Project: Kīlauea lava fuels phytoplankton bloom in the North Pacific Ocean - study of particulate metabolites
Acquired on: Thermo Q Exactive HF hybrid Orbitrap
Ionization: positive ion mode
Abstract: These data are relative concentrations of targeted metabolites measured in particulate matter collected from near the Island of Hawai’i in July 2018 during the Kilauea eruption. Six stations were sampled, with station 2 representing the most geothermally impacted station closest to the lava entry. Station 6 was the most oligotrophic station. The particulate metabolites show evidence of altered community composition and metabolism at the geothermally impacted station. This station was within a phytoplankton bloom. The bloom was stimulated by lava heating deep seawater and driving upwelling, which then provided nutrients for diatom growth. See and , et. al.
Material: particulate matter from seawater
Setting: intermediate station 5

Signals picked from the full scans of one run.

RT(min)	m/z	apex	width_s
5.14	214.986	5.1e4	27
5.15	195.081	5.3e5	5
5.15	144.138	9.2e4	8
5.15	175.573	1.3e5	2
5.15	141.984	1.0e5	10
5.16	188.563	1.9e5	2
5.16	268.086	1.6e5	3
5.16	155.060	1.5e5	3
5.16	189.112	1.1e5	3
5.16	171.101	9.5e4	2
5.16	221.060	8.4e4	3
5.16	125.096	8.2e4	5
5.16	194.075	7.4e4	4
5.16	211.094	5.6e4	3
5.16	309.112	1.5e5	3
5.16	284.058	7.5e4	3
5.16	206.139	4.3e4	2
5.16	172.996	3.8e4	12
5.16	274.103	3.7e4	2
5.17	132.035	3.5e4	12
5.17	358.170	5.4e4	2
5.17	197.020	5.0e4	8
5.18	169.009	5.0e4	6
5.20	188.563	1.9e5	2
5.20	99.014	5.5e4	10
5.20	197.020	5.2e4	2
5.21	95.050	6.7e5	3
5.21	149.023	2.5e5	3
5.21	652.412	4.9e4	3
5.21	172.996	3.4e4	7
5.22	111.538	4.5e4	20
5.22	141.983	1.0e5	2
5.23	102.042	4.8e4	15
5.23	222.609	3.5e4	2
5.24	95.050	6.1e5	1
5.26	149.023	2.5e5	10
5.26	94.546	1.3e5	12
5.27	119.085	3.5e4	5
5.29	111.021	8.2e5	8
5.29	112.520	3.7e4	4
5.30	141.983	7.2e4	4
5.30	252.091	3.9e4	6
5.30	222.607	5.6e4	4
5.31	156.991	2.9e5	1
5.31	325.226	3.5e4	3
5.31	147.062	3.5e4	6
5.31	184.133	2.1e5	3
5.31	202.144	1.5e5	3
5.31	247.201	4.7e4	3
5.32	416.175	1.6e5	3
5.32	287.233	1.1e5	3
5.32	156.138	6.2e4	3
5.32	197.020	3.7e4	11
5.32	103.034	3.6e4	29
5.32	120.024	2.3e5	14
5.33	188.563	2.1e5	12
5.33	209.077	5.8e4	28
5.33	156.991	2.8e5	10
5.33	385.241	4.7e4	2
5.34	150.085	1.9e5	3
5.35	149.060	3.6e5	3
5.35	233.078	2.2e5	3
5.35	211.096	1.4e5	3
5.35	105.034	7.0e4	3
5.35	256.154	3.5e4	2
5.35	95.050	6.1e5	1
5.35	102.092	8.0e4	23
5.36	157.122	3.9e4	7
5.37	111.538	4.0e4	6
5.37	214.986	3.6e4	9
5.37	99.014	4.1e4	3
5.37	162.077	4.0e4	3
5.37	357.235	3.6e4	3
5.38	218.157	9.7e4	34
5.38	472.254	3.7e4	4
5.41	95.050	5.9e5	3
5.41	463.229	5.2e4	2
5.41	99.014	4.2e4	7
5.42	151.091	1.9e5	4
5.42	226.016	4.9e4	3
5.43	111.021	6.4e5	2
5.43	243.043	3.5e4	3
5.43	358.200	1.0e5	3
5.43	98.995	9.4e4	397
5.44	123.046	1.2e5	21
5.44	141.983	7.8e4	8
5.44	94.546	1.4e5	7
5.45	212.164	6.2e4	3
5.45	147.066	4.3e4	3
5.46	95.050	5.6e5	2
5.47	169.009	5.8e4	17
5.47	186.149	4.2e4	7
5.48	363.228	4.6e4	3
5.48	188.164	4.6e4	3
5.49	156.991	2.7e5	3
5.50	149.023	2.4e5	7
5.52	172.996	3.9e4	17
5.52	141.983	7.3e4	3
5.53	95.050	5.9e5	3
5.53	144.043	8.8e4	290
